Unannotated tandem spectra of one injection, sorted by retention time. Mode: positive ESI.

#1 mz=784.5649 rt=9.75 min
393.296 100
413.266 43
394.301 26
175.134 22
117.092 18
233.173 17
186.124 16
414.270 15
184.072 13
291.216 13

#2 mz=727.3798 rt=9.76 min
337.104 100
724.397 26
338.107 16
723.396 14
725.401 5
725.500 5
339.110 4
413.264 4
725.604 3
667.339 3

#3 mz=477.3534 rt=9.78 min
477.353 100
225.039 5
162.142 4
100.112 4
424.362 4
203.139 4
461.329 4
97.064 4
459.322 4
175.109 4

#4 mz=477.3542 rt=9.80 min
477.352 100
171.137 11
475.337 11
165.085 8
227.201 7
429.279 7
474.466 6
441.386 5
160.017 4
474.340 4

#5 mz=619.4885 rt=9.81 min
617.468 100
619.487 87
283.261 45
319.226 28
284.269 13
269.242 13
321.231 13
261.144 11
305.149 10
337.228 10

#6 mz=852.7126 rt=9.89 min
283.261 100
284.266 28
852.718 14
177.113 9
850.694 7
183.211 5
184.078 4
850.554 4
271.267 4
849.607 4

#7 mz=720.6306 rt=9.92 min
283.260 100
184.074 32
309.274 20
199.134 18
717.548 11
718.491 10
717.505 10
337.108 8
133.088 7
284.261 7

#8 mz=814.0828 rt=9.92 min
175.132 100
233.173 81
595.276 41
215.143 33
811.598 31
539.218 31
810.692 30
409.074 28
291.212 28
810.605 27

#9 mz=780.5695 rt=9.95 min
780.578 100
175.137 65
115.077 49
233.173 49
337.102 41
331.240 36
407.291 36
621.407 36
776.593 36
234.175 35

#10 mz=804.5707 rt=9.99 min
283.262 100
175.131 56
157.121 50
117.092 42
233.174 38
115.074 32
291.214 31
365.132 22
491.372 21
801.525 20

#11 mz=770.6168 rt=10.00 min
770.616 100
184.072 73
768.551 24
457.324 18
389.198 17
285.262 16
185.075 16
283.259 15
581.338 15
730.505 14

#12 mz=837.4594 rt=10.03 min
837.458 100
309.275 37
834.704 17
835.479 13
835.594 11
310.280 10
311.294 9
175.130 8
834.623 8
835.688 8

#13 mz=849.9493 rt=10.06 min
133.085 100
283.261 81
207.103 68
177.112 51
163.078 49
251.130 33
189.096 30
849.947 27
205.124 24
533.380 21

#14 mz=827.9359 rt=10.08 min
207.105 100
133.085 68
163.076 62
251.130 58
177.112 58
827.935 38
119.052 33
189.095 31
824.444 26
295.157 24

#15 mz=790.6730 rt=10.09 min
309.279 100
184.072 47
311.292 25
310.282 20
790.670 19
337.107 14
117.095 13
445.234 11
787.543 11
788.532 10

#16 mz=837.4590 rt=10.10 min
837.456 100
309.278 22
835.477 18
310.279 7
835.697 5
834.682 5
781.391 4
835.563 4
311.287 4
538.267 4

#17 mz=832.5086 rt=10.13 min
537.266 100
639.336 78
309.276 52
640.339 41
538.276 34
435.200 28
829.629 27
409.225 27
481.207 23
335.150 20

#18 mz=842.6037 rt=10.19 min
842.605 100
233.176 82
175.132 65
117.091 63
186.123 55
505.334 51
291.216 46
447.291 41
389.251 40
679.456 38

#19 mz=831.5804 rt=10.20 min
831.578 100
309.276 41
829.644 27
537.268 19
227.200 17
829.564 10
828.620 9
639.350 9
481.203 9
407.134 7

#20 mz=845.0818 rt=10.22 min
845.082 100
842.603 69
842.110 38
215.142 38
447.289 37
175.133 37
737.493 36
186.123 32
233.173 28
679.460 27

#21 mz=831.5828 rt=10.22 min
831.582 100
309.276 46
829.647 33
829.605 21
227.199 16
175.134 15
117.092 14
537.267 12
367.027 10
310.281 8

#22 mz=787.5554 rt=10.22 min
787.552 100
184.072 36
309.277 33
365.135 16
785.604 12
784.591 12
445.231 11
785.541 8
228.202 8
338.108 7

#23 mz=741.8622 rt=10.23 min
739.568 100
227.198 60
337.098 26
738.512 26
120.056 25
207.104 23
119.053 22
398.385 21
133.085 20
147.047 19

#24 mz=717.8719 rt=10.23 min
283.263 100
207.104 26
163.078 24
251.131 23
284.265 23
119.053 19
133.085 18
715.477 13
147.049 12
715.550 11

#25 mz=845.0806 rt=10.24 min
845.082 100
842.604 49
842.099 30
186.124 30
505.337 26
447.294 25
621.415 23
233.173 23
117.091 22
215.143 22

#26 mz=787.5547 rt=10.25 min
787.553 100
309.279 34
785.604 20
184.073 18
337.102 11
365.135 11
260.233 10
785.516 9
783.601 9
227.200 8

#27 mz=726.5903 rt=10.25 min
726.593 100
284.266 12
337.108 12
723.842 11
387.247 10
724.523 10
723.584 8
655.431 8
185.128 8
681.468 7

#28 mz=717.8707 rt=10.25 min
283.263 100
251.133 16
284.266 15
715.504 13
337.103 9
119.053 9
147.043 8
163.079 8
177.111 8
207.103 7

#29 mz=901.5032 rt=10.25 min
901.503 100
283.261 36
899.751 14
284.261 11
899.658 11
897.762 9
898.744 9
79.058 7
898.674 6
897.715 6

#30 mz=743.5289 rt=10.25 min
743.528 100
309.278 23
184.073 16
741.573 16
740.572 11
678.602 6
397.382 6
739.546 5
133.088 5
228.207 5

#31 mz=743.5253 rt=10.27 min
743.527 100
741.580 29
309.276 22
740.569 12
184.071 9
739.562 5
679.591 5
260.229 5
741.477 5
337.105 4

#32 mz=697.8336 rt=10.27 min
695.533 100
207.104 70
133.085 67
239.149 33
227.201 32
147.045 32
251.131 28
518.492 23
221.130 20
165.055 19

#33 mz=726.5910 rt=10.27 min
726.594 100
283.260 18
723.572 16
411.357 15
337.107 13
361.273 9
387.254 8
722.820 8
724.826 7
658.446 6

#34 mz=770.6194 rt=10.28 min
770.620 100
184.074 32
768.599 15
366.138 8
185.077 8
767.568 7
261.242 7
283.262 7
768.542 6
115.087 6

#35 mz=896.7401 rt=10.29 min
283.262 100
896.732 25
284.266 17
893.515 9
337.101 8
507.116 7
183.208 6
893.585 6
115.074 6
894.600 6

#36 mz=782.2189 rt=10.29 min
227.200 100
184.073 30
447.291 28
233.176 25
157.123 24
737.502 24
117.091 23
621.426 21
283.258 18
563.376 18

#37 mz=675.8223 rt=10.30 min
365.133 100
283.261 50
337.100 43
673.471 17
147.054 12
366.132 12
163.078 7
207.105 7
133.084 6
251.123 5

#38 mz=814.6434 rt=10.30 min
814.646 100
175.134 34
117.091 27
184.071 24
283.274 18
233.178 17
195.153 12
365.134 12
498.332 12
812.539 12

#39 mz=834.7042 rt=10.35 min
365.135 100
309.279 82
117.091 34
175.133 27
233.171 26
311.291 21
157.123 18
310.278 17
389.250 15
737.501 15

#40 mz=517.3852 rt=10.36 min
233.112 100
517.383 32
235.127 32
234.118 17
256.236 10
251.135 10
113.061 10
195.141 9
187.128 9
99.045 8

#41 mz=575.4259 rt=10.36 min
319.185 100
575.423 90
317.169 26
320.189 25
283.263 24
573.409 19
337.107 12
366.135 12
185.151 12
301.180 11

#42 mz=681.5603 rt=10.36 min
365.134 100
681.559 55
337.103 39
366.139 35
338.111 8
679.547 7
283.268 4
678.594 4
367.147 4
329.207 3

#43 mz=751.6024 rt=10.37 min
751.608 100
311.291 33
309.278 17
311.262 13
749.553 13
749.517 12
310.281 10
183.207 10
748.533 10
390.275 9

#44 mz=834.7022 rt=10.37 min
309.279 100
365.135 45
834.693 32
517.390 31
175.134 30
310.279 25
117.090 24
233.112 22
233.177 22
366.142 18

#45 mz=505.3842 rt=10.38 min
505.382 100
503.366 7
443.313 6
162.135 5
83.047 5
207.099 5
221.119 5
219.093 4
203.099 4
379.308 4

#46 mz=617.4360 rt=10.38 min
617.435 100
333.167 29
283.264 19
615.418 15
311.294 13
335.178 9
334.171 8
411.368 7
215.146 6
299.257 5

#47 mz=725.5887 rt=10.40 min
725.589 100
283.262 7
199.168 6
284.266 5
723.568 4
621.414 4
322.206 3
411.358 3
723.510 3
447.289 3

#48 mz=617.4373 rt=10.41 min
617.436 100
283.262 44
333.167 39
615.428 16
334.162 12
311.290 9
284.263 8
441.315 8
361.200 8
331.152 6

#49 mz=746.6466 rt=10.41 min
309.279 100
311.292 38
310.280 21
184.073 16
743.521 11
312.295 11
744.536 8
107.084 8
131.084 7
742.596 7

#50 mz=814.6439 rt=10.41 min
814.636 100
184.074 24
283.256 23
159.136 21
284.271 20
365.136 19
199.169 18
175.132 16
117.093 15
231.157 13

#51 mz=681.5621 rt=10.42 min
681.562 100
365.135 80
337.103 43
366.140 24
338.106 8
679.592 6
285.267 5
679.540 5
369.247 4
678.502 4

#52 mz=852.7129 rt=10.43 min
283.262 100
852.707 16
284.265 12
849.690 8
177.112 6
850.490 6
133.086 5
849.638 4
177.152 4
850.635 4

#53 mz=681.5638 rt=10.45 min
681.562 100
365.136 48
337.104 20
366.135 12
199.167 7
338.104 6
285.265 5
679.465 4
283.260 3
375.225 3

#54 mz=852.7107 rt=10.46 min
283.261 100
852.708 20
284.266 18
849.684 6
850.690 5
133.084 4
849.600 4
849.519 3
149.130 3
782.557 3

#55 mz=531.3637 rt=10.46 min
531.367 100
185.151 25
277.173 14
529.390 9
419.306 8
385.284 7
236.133 7
161.134 6
377.293 6
275.156 6

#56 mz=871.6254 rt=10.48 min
871.631 100
175.133 99
233.172 75
117.093 65
215.144 64
157.123 54
244.163 49
737.504 48
447.290 35
291.218 34

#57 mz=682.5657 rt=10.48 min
682.565 100
365.135 68
337.105 35
366.136 35
199.171 10
679.549 8
338.110 7
679.496 6
680.547 5
139.116 4

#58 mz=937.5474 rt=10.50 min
937.549 100
935.532 45
415.045 3
395.034 2
413.033 2
307.265 2
470.092 2
283.259 2
934.668 2
582.231 2

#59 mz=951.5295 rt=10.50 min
951.531 100
949.547 27
426.384 9
337.124 8
948.693 7
949.665 7
652.335 6
492.370 5
315.291 5
904.594 5

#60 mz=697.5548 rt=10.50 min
697.560 100
695.547 32
167.113 10
415.206 6
201.168 6
171.119 6
680.618 5
694.517 5
695.658 5
389.281 5

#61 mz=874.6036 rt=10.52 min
874.605 100
871.619 69
872.123 66
175.132 61
186.124 60
871.123 52
447.292 37
621.414 36
215.144 35
273.185 33

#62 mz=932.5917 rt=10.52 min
395.022 100
413.034 94
469.099 79
525.160 72
411.017 65
393.009 43
523.142 37
467.080 29
414.040 27
581.225 27

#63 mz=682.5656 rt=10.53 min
682.565 100
365.137 62
337.103 39
366.136 34
338.109 10
199.167 9
367.137 8
679.601 7
679.551 7
615.445 6

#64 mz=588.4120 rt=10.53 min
117.090 100
563.375 50
389.249 48
448.292 48
175.129 48
307.185 39
317.174 36
351.217 34
227.128 32
466.297 31

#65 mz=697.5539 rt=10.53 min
697.559 100
695.536 28
387.254 10
695.601 9
337.275 9
626.430 9
262.250 8
232.077 6
661.997 6
85.066 6

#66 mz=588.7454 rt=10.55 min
389.250 100
317.170 64
447.295 63
505.324 46
117.091 40
233.175 38
563.381 38
313.194 29
337.104 29
175.133 28

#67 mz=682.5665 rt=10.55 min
682.564 100
365.136 79
337.102 48
366.136 34
199.170 11
338.106 8
680.552 8
367.136 6
679.564 6
284.268 5

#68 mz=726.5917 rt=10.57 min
726.596 100
724.599 6
409.263 6
283.266 5
679.459 5
199.167 5
117.095 5
723.582 4
389.254 4
621.433 4

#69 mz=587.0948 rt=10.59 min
447.290 100
389.250 99
505.338 84
233.173 79
585.414 62
563.369 59
186.123 53
331.207 50
244.162 47
117.090 46

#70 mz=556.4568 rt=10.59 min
209.117 100
191.111 28
521.425 22
275.121 16
193.124 16
149.095 15
189.127 14
133.100 13
210.116 13
177.092 13

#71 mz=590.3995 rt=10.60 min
590.400 100
587.545 41
233.174 40
389.247 37
587.429 37
331.206 36
588.550 35
506.336 33
447.293 32
505.332 29

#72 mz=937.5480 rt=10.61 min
937.547 100
935.537 21
307.261 5
525.161 5
395.023 5
935.751 4
470.096 3
935.670 3
582.240 3
934.698 3

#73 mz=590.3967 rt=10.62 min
590.398 100
587.548 49
447.288 48
588.550 30
563.369 21
331.210 20
389.247 18
291.210 17
467.307 13
503.319 13

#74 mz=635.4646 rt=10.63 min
211.094 100
283.263 77
617.451 66
635.468 54
199.169 38
633.439 28
633.549 26
618.464 19
284.260 16
426.372 10

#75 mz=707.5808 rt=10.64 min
365.135 100
707.577 55
311.290 29
366.138 18
283.267 11
227.201 10
705.484 8
705.549 7
312.290 7
284.264 6

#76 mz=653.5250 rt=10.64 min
337.104 100
338.108 17
653.527 14
651.516 10
401.228 6
339.109 4
209.117 3
279.160 3
309.279 2
361.225 2

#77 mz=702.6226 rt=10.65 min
309.278 100
311.292 33
310.283 18
365.139 16
417.229 8
307.263 7
221.139 7
311.258 7
184.071 7
323.256 6

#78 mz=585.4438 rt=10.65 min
411.361 100
412.367 29
563.367 23
447.294 17
175.133 17
505.338 13
389.252 13
397.348 12
583.448 8
398.346 7

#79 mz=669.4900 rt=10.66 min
669.490 100
667.536 13
667.582 6
365.130 6
309.285 5
95.090 4
666.557 4
151.109 4
629.407 4
325.210 4

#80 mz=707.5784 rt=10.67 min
365.137 100
707.576 70
311.291 38
366.139 28
227.203 15
312.300 14
367.141 12
283.263 11
705.518 7
284.267 7

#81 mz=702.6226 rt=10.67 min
309.277 100
311.296 33
310.279 31
365.138 16
312.299 14
699.556 10
239.150 10
307.261 8
417.214 7
699.473 7

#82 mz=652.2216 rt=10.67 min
337.104 100
338.106 15
361.234 4
339.105 4
649.558 2

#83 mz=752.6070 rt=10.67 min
752.608 100
311.293 42
749.551 21
750.589 18
750.511 17
338.106 13
750.968 13
312.293 12
310.281 11
335.298 11

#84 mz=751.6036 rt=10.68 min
751.601 100
311.292 22
309.277 21
749.593 12
749.483 8
748.605 7
310.282 7
151.108 5
748.537 5
307.261 4

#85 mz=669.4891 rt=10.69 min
669.490 100
365.129 13
666.558 13
317.171 12
233.108 11
667.547 11
667.486 9
400.303 8
111.119 7
667.458 7

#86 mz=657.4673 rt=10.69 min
401.231 100
657.460 58
654.547 24
402.239 17
311.300 15
282.276 12
309.278 12
655.505 11
654.478 11
300.288 9

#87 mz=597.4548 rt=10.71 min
411.360 100
597.461 35
317.172 28
412.366 20
264.268 15
319.226 14
209.118 9
195.101 9
409.350 8
309.277 8

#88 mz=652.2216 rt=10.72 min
337.103 100
338.106 27
339.110 6
411.363 5
649.462 3
649.496 3
149.099 3
223.130 2
649.541 2
650.488 2

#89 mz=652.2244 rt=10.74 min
337.104 100
338.106 24
411.360 8
361.242 4
297.167 4
649.474 4
650.547 2

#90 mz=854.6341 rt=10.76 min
854.632 100
283.263 72
255.234 48
307.262 47
309.283 35
175.133 33
227.200 31
308.267 31
852.713 26
117.093 24

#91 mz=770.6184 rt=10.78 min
770.621 100
768.600 20
767.602 19
284.266 11
184.073 11
175.132 9
283.263 8
337.104 7
768.653 6
285.267 6

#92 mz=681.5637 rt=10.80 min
681.562 100
365.136 54
337.104 17
366.138 10
338.107 6
284.263 4
283.262 4
285.270 3
679.554 3
367.138 3

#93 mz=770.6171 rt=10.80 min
770.619 100
767.615 27
184.074 27
768.597 18
283.263 18
133.086 8
411.359 6
337.107 6
183.167 5
284.265 5

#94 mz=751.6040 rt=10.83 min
751.604 100
311.296 23
749.591 18
312.295 12
310.283 11
309.276 10
748.625 6
239.142 6
177.114 6
437.301 6

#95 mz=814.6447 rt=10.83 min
814.643 100
811.619 52
634.571 42
652.586 31
812.621 31
653.589 23
227.204 21
499.374 20
337.107 17
283.261 15

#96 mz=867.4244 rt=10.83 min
133.085 100
177.111 88
207.105 83
251.134 79
867.428 56
864.944 53
163.077 46
865.436 45
119.055 42
147.046 32

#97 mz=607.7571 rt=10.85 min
605.444 100
605.506 96
389.247 92
447.289 92
175.131 61
115.074 58
380.242 57
117.090 50
563.379 41
209.115 37

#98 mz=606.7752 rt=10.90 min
447.291 100
117.090 93
505.330 84
389.248 83
233.173 78
563.376 56
215.144 52
604.462 52
175.129 49
157.122 48

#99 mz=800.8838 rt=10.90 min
207.104 100
133.086 84
163.078 61
251.130 49
177.111 45
147.046 44
800.875 28
425.254 25
119.053 22
798.638 21

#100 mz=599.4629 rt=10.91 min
411.360 100
412.363 32
317.172 23
413.367 7
183.099 5
318.172 2
195.099 2

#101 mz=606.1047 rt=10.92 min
447.292 100
603.457 83
563.370 79
505.331 68
117.090 59
389.253 56
233.172 52
291.217 51
319.187 41
313.199 35

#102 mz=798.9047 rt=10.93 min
795.631 100
796.636 93
133.087 66
207.104 48
147.045 36
177.109 34
251.130 31
163.082 26
227.200 24
119.051 20

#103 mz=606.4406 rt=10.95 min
447.292 100
175.133 88
389.250 63
117.090 62
563.376 61
505.335 42
233.171 36
115.074 32
291.217 31
603.462 30

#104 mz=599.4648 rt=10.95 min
411.359 100
317.171 37
412.359 32
318.177 10
167.105 6
447.300 5
390.251 4
413.367 4
319.192 4
341.204 4

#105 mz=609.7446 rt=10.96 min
609.745 100
447.295 44
607.465 29
505.332 27
175.132 21
186.126 21
563.375 19
117.092 19
389.249 18
409.265 16

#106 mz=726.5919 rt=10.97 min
726.592 100
723.577 25
724.580 14
284.264 6
255.229 3
285.271 3
149.138 3
283.256 2
257.228 2
411.252 2

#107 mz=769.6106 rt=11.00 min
769.612 100
767.600 44
284.264 25
765.565 23
283.260 23
766.583 17
227.206 5
766.655 4
286.272 4
255.231 4

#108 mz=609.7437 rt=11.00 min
609.746 100
505.333 34
389.251 33
447.292 32
423.361 23
175.131 23
563.373 21
607.471 20
438.281 16
409.265 15

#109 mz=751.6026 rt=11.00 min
751.606 100
227.200 36
310.284 18
311.291 16
309.280 16
748.665 5
183.103 5
749.547 5
283.256 5
312.297 4

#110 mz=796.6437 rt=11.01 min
227.199 100
117.090 15
228.206 15
311.297 11
337.108 10
310.282 9
133.091 8
616.563 8
727.556 8
184.072 8

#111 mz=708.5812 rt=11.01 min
365.132 100
708.580 38
366.139 22
311.295 12
163.080 8
227.199 8
643.427 7
145.069 6
133.088 5
337.104 5

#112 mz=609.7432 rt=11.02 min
609.747 100
505.331 46
447.291 37
607.521 32
117.092 31
563.375 27
607.463 27
175.132 27
389.255 24
233.173 20

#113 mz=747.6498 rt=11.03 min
309.277 100
310.280 28
311.288 13
745.580 10
745.525 9
546.511 6
184.071 5
227.197 5
263.251 5
262.253 4

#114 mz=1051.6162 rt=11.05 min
1051.614 100
1049.605 29
455.039 7
583.179 7
1047.745 4
717.477 4
765.581 4
354.888 3
349.233 3
226.949 3

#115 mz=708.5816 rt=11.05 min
365.133 100
708.583 54
227.197 19
311.294 11
312.295 11
366.137 9
283.259 7
397.382 7
706.507 6
643.433 4

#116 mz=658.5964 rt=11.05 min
309.275 100
310.280 21
311.293 19
655.449 10
283.261 7
401.231 7
403.238 6
655.488 5
592.460 5
347.213 5

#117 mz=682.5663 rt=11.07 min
682.563 100
365.134 64
366.137 34
337.104 33
679.545 31
680.551 25
338.108 15
367.143 5
680.492 5
368.141 3

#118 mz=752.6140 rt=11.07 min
227.200 100
752.605 60
750.594 9
228.206 9
311.294 9
749.624 6
310.290 5
561.348 4
237.060 4
323.181 4

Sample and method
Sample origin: Homo sapiens
Acquired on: maXis
Study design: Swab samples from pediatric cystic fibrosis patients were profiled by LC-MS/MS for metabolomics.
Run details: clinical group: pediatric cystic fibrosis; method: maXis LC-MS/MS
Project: Pediatric CF samples
Tags: Cystic fibrosis, pediatric
MassIVE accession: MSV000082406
